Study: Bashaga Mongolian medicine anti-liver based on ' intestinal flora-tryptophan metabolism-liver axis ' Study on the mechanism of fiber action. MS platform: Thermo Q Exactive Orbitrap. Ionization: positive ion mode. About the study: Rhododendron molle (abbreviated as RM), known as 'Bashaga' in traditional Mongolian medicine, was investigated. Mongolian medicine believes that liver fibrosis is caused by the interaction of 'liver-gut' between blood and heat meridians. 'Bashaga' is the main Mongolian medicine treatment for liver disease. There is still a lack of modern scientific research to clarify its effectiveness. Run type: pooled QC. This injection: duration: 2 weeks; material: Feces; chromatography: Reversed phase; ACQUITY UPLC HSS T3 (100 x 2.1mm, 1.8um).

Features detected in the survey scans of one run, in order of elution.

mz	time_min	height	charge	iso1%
615.3151	8.95	3.5e5	-	-
435.3472	8.95	2.7e5	-	-
365.3205	8.95	2.2e5	-	-
133.0332	8.95	1.8e5	-	-
593.3326	8.99	2.6e6	1	35
592.3260	8.99	2.1e6	-	-
347.2946	8.99	1.7e6	1	19
405.2996	8.99	1.0e6	1	26
401.3421	8.99	5.3e5	-	-
507.3696	9.03	2.7e6	2	52
607.4549	9.03	2.2e6	-	-
509.8473	9.03	7.5e5	-	-
529.3350	9.03	5.6e5	-	-
473.3091	9.03	4.8e5	-	-
415.3207	9.03	3.8e5	-	-
327.2896	9.03	3.6e5	-	-
130.1543	9.03	3.2e5	-	-
446.2645	9.03	3.1e5	-	-
200.2501	9.03	2.6e5	-	-
391.2846	9.03	2.6e5	-	-
373.2740	9.03	2.3e5	-	-
306.2795	9.03	1.8e5	-	-
365.2690	9.06	2.6e6	-	-
428.1525	9.06	1.8e6	1	22
546.3536	9.06	1.8e6	1	27
310.2743	9.06	1.7e6	1	17
499.3246	9.06	1.5e6	-	-
389.2688	9.06	1.4e6	-	-
295.2635	9.06	8.0e5	-	-
412.2570	9.06	4.2e5	-	-
826.0386	9.06	3.6e5	-	-
869.5611	9.06	2.9e5	-	-
131.1564	9.06	2.4e5	-	-
429.3745	9.06	2.2e5	-	-
465.8210	9.10	1.1e6	-	-
454.8297	9.10	9.9e5	-	-
200.2277	9.10	7.1e5	-	-
371.2950	9.10	6.3e5	-	-
908.6519	9.10	5.5e5	-	-
130.1636	9.10	2.3e5	-	-
165.9911	9.10	1.7e5	-	-
443.8077	9.14	1.8e6	2	34
432.8169	9.14	1.3e6	-	-
864.6249	9.14	1.3e6	1	59
697.5224	9.14	1.0e6	-	-
429.2826	9.14	7.0e5	-	-
675.5407	9.14	6.8e5	-	-
359.2018	9.14	4.7e5	-	-
803.5237	9.14	4.0e5	-	-
473.3264	9.14	3.6e5	-	-
847.5501	9.14	3.1e5	2	90
717.3960	9.14	3.1e5	-	-
494.3691	9.14	2.8e5	-	-
385.3458	9.14	2.2e5	-	-
309.2426	9.17	2.2e6	-	-
321.2404	9.17	2.1e6	-	-
411.3262	9.17	1.9e6	1	29
277.2165	9.17	1.9e6	-	-
359.2948	9.17	1.5e6	-	-
398.2000	9.17	1.2e6	-	-
413.3784	9.17	1.2e6	-	-
421.7944	9.17	1.2e6	2	40
394.2040	9.17	7.6e5	-	-
419.3161	9.17	7.0e5	-	-
179.1433	9.17	5.8e5	-	-
484.4731	9.17	5.5e5	1	35
453.3356	9.17	4.2e5	-	-
519.4051	9.17	3.2e5	-	-
863.5267	9.17	2.1e5	-	-
891.5758	9.17	1.8e5	-	-
385.2563	9.21	1.4e6	-	-
311.2582	9.21	6.7e5	-	-
410.8034	9.21	6.5e5	-	-
329.2689	9.21	6.4e5	-	-
341.3054	9.21	6.1e5	-	-
355.2634	9.21	2.1e5	-	-
389.2488	9.21	2.0e5	-	-
116.1074	9.21	2.0e5	-	-
355.2821	9.24	2.1e6	-	-
497.3606	9.24	1.4e6	-	-
300.2897	9.24	1.3e6	-	-
432.2673	9.24	1.2e6	2	50
307.2270	9.24	1.2e6	-	-
109.1016	9.24	1.1e6	-	-
395.3677	9.24	1.1e6	-	-
123.1172	9.24	9.8e5	-	-
488.3114	9.24	8.5e5	-	-
417.3368	9.24	6.8e5	-	-
463.2436	9.24	6.6e5	-	-
139.1119	9.24	6.4e5	-	-
529.3355	9.24	6.0e5	-	-
165.1277	9.24	5.2e5	-	-
275.2008	9.24	5.1e5	-	-
219.2110	9.24	4.9e5	-	-
151.1119	9.24	4.1e5	-	-
782.0119	9.24	3.9e5	-	-
804.0250	9.24	3.4e5	-	-
759.4966	9.24	3.2e5	2	99
151.1483	9.24	2.7e5	-	-
737.9848	9.24	2.5e5	-	-
191.1796	9.28	2.7e6	-	-
315.2686	9.28	2.7e6	-	-
205.1589	9.28	2.6e6	-	-
163.1483	9.28	2.5e6	-	-
501.3398	9.28	2.2e6	-	-
161.1327	9.28	2.2e6	-	-
147.1170	9.28	2.2e6	-	-
133.1014	9.28	2.1e6	-	-
468.3450	9.28	2.1e6	-	-
187.1483	9.28	1.9e6	-	-
135.1171	9.28	1.8e6	-	-
118.0655	9.28	1.8e6	-	-
193.1590	9.28	1.7e6	-	-
595.3972	9.28	1.7e6	-	-
119.0859	9.28	1.6e6	-	-
145.1014	9.28	1.5e6	-	-
275.2372	9.28	1.4e6	-	-
737.5038	9.28	1.4e6	1	49
235.2060	9.28	1.4e6	-	-
259.2058	9.28	1.4e6	-	-
261.2214	9.28	1.4e6	-	-
257.1901	9.28	1.3e6	-	-
121.1016	9.28	1.3e6	-	-
285.2215	9.28	1.3e6	-	-
629.4390	9.28	1.3e6	1	46
159.1171	9.28	1.2e6	-	-
205.1953	9.28	1.2e6	-	-
631.4547	9.28	1.2e6	1	41
271.2057	9.28	1.2e6	-	-
173.1327	9.28	1.2e6	-	-
329.2839	9.28	1.1e6	-	-
234.1985	9.28	1.1e6	-	-
257.2264	9.28	1.1e6	-	-
318.6950	9.28	1.0e6	-	-
231.1746	9.28	1.0e6	-	-
597.4128	9.28	1.0e6	-	-
459.3831	9.28	1.0e6	-	-
231.2109	9.28	1.0e6	-	-
647.4495	9.28	9.0e5	-	-
531.3659	9.28	8.7e5	-	-
227.1795	9.28	8.5e5	-	-
107.0861	9.28	8.3e5	-	-
299.2380	9.28	8.0e5	-	-
243.2110	9.28	7.7e5	-	-
131.0858	9.28	7.5e5	-	-
715.5200	9.28	6.5e5	-	-
581.4024	9.28	6.4e5	-	-
461.3240	9.28	6.3e5	-	-
627.4233	9.28	6.2e5	-	-
414.3816	9.28	5.9e5	-	-
255.2108	9.28	5.8e5	-	-
111.0809	9.28	5.7e5	-	-
508.3551	9.28	5.7e5	-	-
467.3141	9.28	5.4e5	-	-
179.1797	9.28	5.4e5	-	-
215.9836	9.28	4.7e5	-	-
513.3567	9.28	4.6e5	-	-
137.1327	9.28	4.4e5	-	-
558.3849	9.28	4.3e5	-	-
163.1119	9.28	4.0e5	-	-
427.3209	9.28	3.9e5	-	-
223.1695	9.28	3.9e5	-	-
336.2746	9.31	1.5e6	-	-
341.2300	9.31	9.1e5	-	-
319.2481	9.31	7.8e5	-	-
746.5256	9.31	7.6e5	-	-
671.4939	9.31	5.7e5	-	-
661.4650	9.31	5.4e5	-	-
492.3776	9.31	5.3e5	-	-
432.1462	9.31	4.7e5	-	-
595.4553	9.31	4.0e5	-	-
130.1543	9.31	3.6e5	-	-
338.3055	9.31	2.2e5	-	-
142.9914	9.31	2.1e5	-	-
367.3359	9.31	1.8e5	-	-
100.0120	9.31	1.8e5	-	-
195.9939	9.31	1.8e5	-	-
693.4761	9.35	1.3e6	-	-
501.3561	9.35	9.5e5	-	-
525.3400	9.35	9.4e5	1	28
543.3679	9.35	3.5e5	-	-
479.2775	9.35	3.0e5	-	-
461.3630	9.35	2.9e5	-	-
805.4844	9.35	2.8e5	-	-
469.3295	9.39	2.7e6	1	35
550.3872	9.39	2.5e6	1	34
280.2637	9.39	2.2e6	-	-
429.3368	9.39	1.9e6	-	-
406.3319	9.39	1.6e6	-	-
403.3574	9.39	1.5e6	-	-
702.4996	9.39	8.6e5	-	-
435.2510	9.39	3.7e5	-	-
650.4520	9.39	3.2e5	-	-
131.1652	9.39	2.2e5	-	-
388.2227	9.42	1.0e6	2	51
605.4234	9.42	9.9e5	-	-
237.2215	9.42	9.3e5	-	-
255.2321	9.42	9.2e5	-	-
112.5201	9.42	8.7e5	-	-
373.3104	9.42	7.5e5	-	-
490.3625	9.42	7.0e5	-	-
583.4419	9.42	5.9e5	-	-
453.2616	9.42	4.5e5	-	-
391.2843	9.42	4.0e5	-	-
471.2725	9.42	3.0e5	-	-
133.5303	9.42	2.7e5	-	-
410.3502	9.42	2.4e5	-	-
145.9808	9.42	2.1e5	-	-
166.9910	9.42	2.0e5	-	-
248.1495	9.42	1.9e5	-	-
107.9673	9.42	1.8e5	-	-
181.9884	9.42	1.7e5	-	-
269.2478	9.46	1.7e6	-	-
658.4737	9.46	1.5e6	1	41
561.3979	9.46	1.1e6	-	-
269.2842	9.46	9.7e5	-	-
397.3105	9.46	8.2e5	-	-
775.4383	9.46	5.2e5	-	-
539.4153	9.46	5.0e5	-	-
493.2545	9.46	2.9e5	-	-
651.4314	9.46	2.7e5	-	-
196.0172	9.46	2.1e5	-	-
172.1698	9.46	1.7e5	-	-
391.3210	9.49	1.8e6	1	29
358.2948	9.49	6.2e5	-	-
336.3262	9.49	4.9e5	-	-
481.3293	9.49	4.1e5	-	-
117.9600	9.49	2.7e5	-	-
182.0181	9.49	2.3e5	-	-
376.3190	9.49	2.0e5	-	-
165.9912	9.49	1.9e5	-	-
614.4476	9.53	1.9e6	-	-
393.3519	9.53	1.5e6	1	39
353.2667	9.53	1.1e6	-	-
200.2277	9.53	1.0e6	-	-
399.3261	9.53	7.4e5	-	-
417.3367	9.53	6.8e5	-	-
130.1542	9.53	4.5e5	-	-
228.2326	9.53	3.0e5	-	-
114.1281	9.53	2.2e5	-	-
425.3418	9.57	2.5e6	1	32
441.2980	9.57	2.0e6	1	35
435.3469	9.57	5.7e5	-	-
413.3417	9.57	5.1e5	-	-
879.5754	9.57	3.7e5	-	-
689.4536	9.57	3.3e5	-	-
816.5160	9.57	3.1e5	-	-
109.0229	9.57	2.9e5	-	-
589.4463	9.57	1.9e5	-	-
437.3630	9.60	2.3e6	1	35
248.1301	9.60	2.3e6	-	-
265.2527	9.60	2.0e6	-	-
319.2845	9.60	1.9e6	-	-
429.3190	9.60	1.9e6	-	-
341.2664	9.60	1.8e6	-	-
118.0655	9.60	1.7e6	-	-
481.3658	9.60	1.6e6	-	-
385.2927	9.60	1.5e6	-	-
163.1483	9.60	1.4e6	-	-
165.1641	9.60	1.4e6	-	-
455.3145	9.60	1.3e6	1	34
437.3033	9.60	1.2e6	-	-
401.3418	9.60	1.2e6	-	-
461.2881	9.60	1.1e6	2	47
739.5299	9.60	1.1e6	-	-
121.1015	9.60	1.0e6	-	-
389.3051	9.60	9.9e5	-	-
380.3373	9.60	9.8e5	-	-
123.1172	9.60	9.7e5	-	-
205.1057	9.60	9.3e5	-	-
415.3209	9.60	8.9e5	-	-
419.3525	9.60	8.3e5	-	-
517.3716	9.60	8.0e5	-	-
397.3430	9.60	8.0e5	-	-
297.2416	9.60	6.5e5	-	-
425.3663	9.60	6.4e5	-	-
835.5490	9.60	6.1e5	-	-
174.9570	9.60	6.0e5	-	-
368.4254	9.60	4.7e5	-	-
453.3348	9.60	3.9e5	-	-
282.2794	9.60	3.9e5	-	-
630.4786	9.60	3.3e5	-	-
360.2280	9.60	2.9e5	-	-
217.9795	9.60	2.8e5	-	-
235.1330	9.60	2.8e5	-	-
379.2846	9.64	2.2e6	-	-
303.2320	9.64	2.0e6	-	-
175.1484	9.64	1.7e6	-	-
161.1326	9.64	1.3e6	-	-
135.1170	9.64	1.0e6	-	-
467.2775	9.64	8.9e5	-	-
497.3246	9.64	7.5e5	-	-
411.2872	9.64	7.0e5	-	-
398.2415	9.64	7.0e5	-	-
371.2949	9.64	7.0e5	-	-
109.1017	9.64	7.0e5	-	-
167.1433	9.64	3.4e5	-	-
331.2069	9.64	3.0e5	-	-
863.5284	9.64	2.7e5	-	-
465.1652	9.64	2.6e5	-	-
901.5883	9.64	2.5e5	2	113
483.3452	9.64	2.2e5	-	-
417.2438	9.67	1.7e6	2	55
676.4295	9.67	3.8e5	-	-
771.9878	9.67	3.5e5	-	-
464.2840	9.67	3.1e5	-	-
690.7718	9.67	2.5e5	-	-
457.3678	9.71	2.7e6	1	39
313.2527	9.71	2.6e6	-	-
269.2477	9.71	1.7e6	-	-
480.3839	9.71	1.5e6	-	-
195.1747	9.71	1.5e6	-	-
189.1640	9.71	1.5e6	-	-
149.1327	9.71	1.4e6	-	-
215.1797	9.71	1.3e6	-	-
459.3457	9.71	1.2e6	-	-
193.1590	9.71	9.4e5	-	-
259.2058	9.71	9.4e5	-	-
133.1014	9.71	9.3e5	-	-
629.4399	9.71	8.5e5	1	31
769.5102	9.71	8.3e5	2	60
147.1170	9.71	8.1e5	-	-
119.0859	9.71	7.5e5	-	-
813.5363	9.71	7.0e5	2	93
627.4223	9.71	6.9e5	-	-
405.2999	9.71	6.7e5	-	-
958.6226	9.71	6.2e5	2	78
747.4974	9.71	6.2e5	-	-
897.5379	9.71	5.5e5	2	100
857.5629	9.71	5.3e5	2	80
836.0508	9.71	5.0e5	-	-
499.3767	9.71	4.3e5	-	-
725.9862	9.71	4.3e5	-	-
833.4797	9.71	4.1e5	-	-
139.1119	9.71	3.7e5	-	-
749.9745	9.71	3.6e5	-	-
838.0278	9.71	3.4e5	2	132
151.1120	9.71	3.3e5	-	-
661.4208	9.71	3.2e5	-	-
880.0778	9.71	2.8e5	-	-
533.2935	9.71	2.3e5	-	-
203.1797	9.74	2.2e6	-	-
201.1639	9.74	1.8e6	-	-
273.2214	9.74	1.6e6	-	-
631.4545	9.74	1.5e6	1	40
441.3371	9.74	1.3e6	-	-
177.1640	9.74	1.2e6	-	-
231.1745	9.74	1.1e6	-	-
357.2791	9.74	1.1e6	-	-
915.0985	9.74	1.0e6	2	62
407.3323	9.74	8.1e5	-	-
485.3242	9.74	8.0e5	-	-
936.6104	9.74	7.9e5	2	81
173.1328	9.74	7.7e5	-	-
487.3247	9.74	7.3e5	-	-
495.3444	9.74	6.8e5	-	-
145.1014	9.74	6.1e5	-	-
159.1171	9.74	5.7e5	-	-
893.5869	9.74	5.5e5	-	-
875.5252	9.74	5.0e5	2	71
659.7687	9.74	4.8e5	-	-
939.5884	9.74	4.7e5	-	-
703.4715	9.74	4.7e5	-	-
794.0006	9.74	4.4e5	2	93
981.1383	9.74	4.1e5	-	-
203.1431	9.74	4.0e5	-	-
918.0770	9.74	3.8e5	-	-
961.0991	9.74	3.4e5	-	-
674.4439	9.74	3.3e5	3	164
663.4811	9.78	1.2e6	1	41
413.3051	9.78	6.0e5	-	-
791.5234	9.78	5.7e5	2	108
920.0543	9.78	4.7e5	-	-
816.0141	9.78	3.9e5	-	-
443.2983	9.82	1.7e6	-	-
267.2685	9.82	1.6e6	-	-
633.4705	9.82	1.6e6	-	-
441.3001	9.82	1.2e6	-	-
471.3463	9.82	8.5e5	-	-
517.3532	9.82	5.7e5	-	-
917.0742	9.82	5.6e5	2	102
739.4954	9.82	5.3e5	-	-
854.0136	9.82	4.9e5	-	-
896.0638	9.82	4.6e5	-	-
689.1193	9.82	4.4e5	-	-
941.5651	9.82	3.4e5	-	-
727.9615	9.82	3.2e5	-	-
772.4897	9.82	2.9e5	-	-
676.0950	9.82	2.8e5	-	-
427.3033	9.85	2.1e6	-	-
892.5835	9.85	1.3e6	2	103
914.5968	9.85	1.0e6	-	-
385.3467	9.85	8.8e5	-	-
352.3211	9.85	6.5e5	-	-
725.4840	9.85	5.9e5	-	-
660.1029	9.85	5.6e5	-	-
630.4181	9.85	5.2e5	3	115
645.0935	9.85	5.0e5	3	131
374.3033	9.85	5.0e5	-	-
661.7546	9.85	4.7e5	-	-
